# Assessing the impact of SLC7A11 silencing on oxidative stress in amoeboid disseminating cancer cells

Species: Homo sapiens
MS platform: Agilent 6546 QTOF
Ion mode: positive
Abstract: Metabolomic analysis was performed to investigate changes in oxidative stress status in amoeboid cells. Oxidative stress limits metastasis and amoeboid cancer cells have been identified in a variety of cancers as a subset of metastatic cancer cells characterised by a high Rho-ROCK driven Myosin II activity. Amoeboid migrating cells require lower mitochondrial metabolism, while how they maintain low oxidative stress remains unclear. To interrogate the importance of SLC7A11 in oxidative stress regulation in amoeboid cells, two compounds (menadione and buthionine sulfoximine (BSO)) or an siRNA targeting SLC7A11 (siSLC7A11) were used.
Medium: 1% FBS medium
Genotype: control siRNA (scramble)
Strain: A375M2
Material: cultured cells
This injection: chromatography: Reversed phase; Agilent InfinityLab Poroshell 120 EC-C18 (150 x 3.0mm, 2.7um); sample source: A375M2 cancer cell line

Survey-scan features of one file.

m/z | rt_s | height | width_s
928.696 | 1079 | 3.0e3 | 14
575.409 | 1079 | 2.8e3 | 45
327.249 | 1079 | 2.8e3 | 23
351.157 | 1079 | 2.7e3 | 34
367.207 | 1079 | 2.7e3 | 26
613.338 | 1079 | 2.7e3 | 20
571.366 | 1080 | 5.8e3 | 8
251.127 | 1080 | 5.4e3 | 8
437.234 | 1080 | 5.1e3 | 97
325.233 | 1080 | 4.9e3 | 10
355.339 | 1080 | 4.2e3 | 72
525.286 | 1080 | 4.0e3 | 126
301.152 | 1080 | 3.6e3 | 18
313.318 | 1080 | 3.5e3 | 32
351.193 | 1080 | 2.6e3 | 13
349.196 | 1081 | 5.8e3 | 14
434.229 | 1081 | 4.3e3 | 44
436.349 | 1081 | 3.8e3 | 11
333.180 | 1081 | 3.1e3 | 10
301.292 | 1081 | 3.0e3 | 10
407.203 | 1081 | 2.7e3 | 20
540.393 | 1082 | 4.2e3 | 61
322.270 | 1082 | 3.4e3 | 13
425.286 | 1083 | 7.4e3 | 14
643.280 | 1083 | 4.6e3 | 32
431.242 | 1083 | 4.4e3 | 24
332.885 | 1083 | 3.3e3 | 164
341.267 | 1083 | 2.8e3 | 8
481.265 | 1084 | 3.9e3 | 23
381.277 | 1084 | 3.4e3 | 43
459.328 | 1084 | 3.0e3 | 18
379.245 | 1084 | 2.9e3 | 18
754.536 | 1084 | 2.6e3 | 17
787.604 | 1085 | 3.5e3 | 5
550.348 | 1085 | 3.2e3 | 22
650.919 | 1085 | 3.2e3 | 26
363.243 | 1085 | 2.8e3 | 7
628.905 | 1086 | 4.0e3 | 12
646.299 | 1086 | 2.8e3 | 34
382.265 | 1087 | 3.3e3 | 6
945.682 | 1087 | 3.2e3 | 9
360.337 | 1087 | 2.9e3 | 9
359.351 | 1087 | 2.7e3 | 41
363.176 | 1087 | 2.7e3 | 44
490.841 | 1088 | 3.2e3 | 75
435.196 | 1088 | 3.2e3 | 6
918.538 | 1088 | 2.7e3 | 12
572.329 | 1089 | 4.8e3 | 21
621.298 | 1089 | 4.4e3 | 30
329.210 | 1089 | 2.9e3 | 12
532.455 | 1089 | 2.9e3 | 11
432.213 | 1089 | 2.7e3 | 25
281.246 | 1089 | 2.6e3 | 19
209.153 | 1090 | 5.7e3 | 9
1068.795 | 1090 | 3.9e3 | 32
287.124 | 1090 | 3.5e3 | 8
532.339 | 1090 | 2.8e3 | 7
306.287 | 1090 | 2.7e3 | 7
540.395 | 1091 | 3.9e3 | 21
231.134 | 1091 | 3.7e3 | 15
510.348 | 1091 | 3.0e3 | 11
780.546 | 1091 | 2.8e3 | 25
569.308 | 1091 | 2.6e3 | 8
1068.782 | 1091 | 2.6e3 | 8
929.688 | 1092 | 4.5e3 | 24
333.180 | 1092 | 2.8e3 | 14
819.511 | 1093 | 5.3e3 | 20
116.052 | 1093 | 4.6e3 | 8
693.336 | 1093 | 2.9e3 | 9
413.242 | 1094 | 5.5e3 | 7
727.377 | 1094 | 4.8e3 | 7
406.201 | 1094 | 4.1e3 | 52
327.007 | 1094 | 3.9e3 | 7
343.001 | 1094 | 3.8e3 | 10
532.333 | 1094 | 3.6e3 | 8
287.160 | 1094 | 3.3e3 | 23
453.370 | 1095 | 6.5e3 | 7
628.404 | 1095 | 4.4e3 | 38
625.244 | 1095 | 3.1e3 | 4
108.044 | 1095 | 3.1e3 | 25
105.044 | 1095 | 3.0e3 | 5
355.151 | 1095 | 2.7e3 | 12
459.132 | 1096 | 4.9e3 | 6
533.405 | 1096 | 4.4e3 | 13
391.145 | 1096 | 3.5e3 | 8
340.355 | 1096 | 3.3e3 | 42
510.354 | 1096 | 2.9e3 | 20
195.100 | 1096 | 2.9e3 | 6
628.409 | 1096 | 2.6e3 | 21
556.400 | 1097 | 5.1e3 | 16
590.456 | 1098 | 3.9e3 | 9
293.207 | 1098 | 3.0e3 | 36
319.187 | 1098 | 2.6e3 | 16
317.171 | 1099 | 5.5e3 | 11
255.113 | 1099 | 3.2e3 | 30
313.309 | 1099 | 3.1e3 | 55
233.188 | 1099 | 3.0e3 | 13
345.203 | 1099 | 2.7e3 | 6
540.401 | 1099 | 2.6e3 | 14
277.178 | 1100 | 7.4e3 | 12
787.599 | 1100 | 4.4e3 | 55
270.314 | 1100 | 3.8e3 | 16
434.341 | 1100 | 3.7e3 | 10
186.911 | 1100 | 3.6e3 | 110
335.180 | 1100 | 3.5e3 | 31
361.233 | 1100 | 3.1e3 | 24
316.224 | 1100 | 3.0e3 | 8
355.348 | 1100 | 2.7e3 | 24
946.665 | 1100 | 2.7e3 | 26
259.166 | 1101 | 3.6e3 | 27
322.345 | 1102 | 6.8e3 | 13
569.380 | 1102 | 6.3e3 | 7
820.525 | 1102 | 3.6e3 | 18
456.319 | 1102 | 3.5e3 | 62
619.437 | 1103 | 3.2e3 | 29
432.241 | 1103 | 3.1e3 | 20
363.214 | 1103 | 2.8e3 | 35
808.603 | 1103 | 2.6e3 | 8
321.142 | 1104 | 5.2e3 | 8
367.188 | 1104 | 5.2e3 | 8
434.337 | 1104 | 4.6e3 | 54
327.249 | 1104 | 3.4e3 | 34
313.317 | 1104 | 3.2e3 | 16
263.235 | 1104 | 3.0e3 | 73
413.532 | 1104 | 2.7e3 | 8
335.100 | 1105 | 4.6e3 | 350
365.191 | 1105 | 3.1e3 | 59
279.171 | 1105 | 3.0e3 | 5
606.893 | 1105 | 2.8e3 | 31
307.150 | 1106 | 3.8e3 | 18
482.255 | 1106 | 3.8e3 | 34
400.340 | 1106 | 3.7e3 | 6
473.342 | 1106 | 3.1e3 | 43
830.560 | 1106 | 2.9e3 | 51
621.366 | 1106 | 2.7e3 | 8
393.259 | 1107 | 3.5e3 | 53
762.585 | 1107 | 3.3e3 | 55
247.130 | 1107 | 3.0e3 | 8
519.078 | 1108 | 7.2e3 | 5
540.388 | 1108 | 5.3e3 | 21
502.324 | 1108 | 5.0e3 | 35
287.159 | 1108 | 3.3e3 | 8
362.239 | 1108 | 3.3e3 | 70
809.581 | 1109 | 6.1e3 | 41
259.130 | 1109 | 4.2e3 | 10
429.280 | 1109 | 2.9e3 | 8
945.666 | 1110 | 5.8e3 | 44
337.197 | 1110 | 3.3e3 | 78
311.218 | 1110 | 2.7e3 | 10
283.281 | 1111 | 6.5e3 | 23
437.343 | 1111 | 4.8e3 | 38
395.239 | 1111 | 3.3e3 | 9
563.365 | 1111 | 2.8e3 | 12
634.873 | 1111 | 2.6e3 | 23
1083.763 | 1111 | 2.6e3 | 8
480.342 | 1112 | 4.5e3 | 40
1068.803 | 1112 | 4.5e3 | 11
819.535 | 1112 | 3.7e3 | 23
918.538 | 1112 | 3.2e3 | 7
362.240 | 1112 | 2.9e3 | 9
803.491 | 1112 | 2.7e3 | 11
945.681 | 1113 | 4.6e3 | 14
184.205 | 1113 | 4.3e3 | 4
309.166 | 1113 | 2.8e3 | 98
606.391 | 1114 | 4.5e3 | 49
312.326 | 1114 | 2.7e3 | 9
805.605 | 1115 | 6.3e3 | 27
820.516 | 1115 | 6.0e3 | 51
102.127 | 1115 | 4.3e3 | 106
464.371 | 1116 | 3.5e3 | 34
754.531 | 1116 | 3.4e3 | 66
1052.797 | 1116 | 3.2e3 | 45
876.572 | 1116 | 3.0e3 | 13
317.172 | 1116 | 2.7e3 | 17
202.180 | 1116 | 2.7e3 | 13
289.176 | 1117 | 7.1e3 | 12
293.171 | 1117 | 6.9e3 | 11
606.396 | 1117 | 4.8e3 | 5
554.439 | 1117 | 3.6e3 | 12
526.311 | 1117 | 3.1e3 | 20
482.255 | 1117 | 3.0e3 | 12
508.374 | 1117 | 3.0e3 | 36
1084.771 | 1117 | 2.9e3 | 7
677.356 | 1117 | 2.7e3 | 26
548.291 | 1117 | 2.6e3 | 26
436.355 | 1118 | 3.6e3 | 40
335.181 | 1118 | 3.2e3 | 19
313.314 | 1118 | 3.2e3 | 7
321.249 | 1118 | 3.0e3 | 14
299.181 | 1118 | 2.9e3 | 7
621.374 | 1119 | 4.0e3 | 53
238.024 | 1119 | 4.0e3 | 5
215.125 | 1119 | 3.6e3 | 45
502.327 | 1119 | 3.4e3 | 13
275.161 | 1119 | 3.0e3 | 14
877.570 | 1119 | 3.0e3 | 21
210.156 | 1120 | 5.0e3 | 4
102.091 | 1120 | 2.8e3 | 10
113.132 | 1121 | 5.2e3 | 63
780.548 | 1121 | 4.0e3 | 33
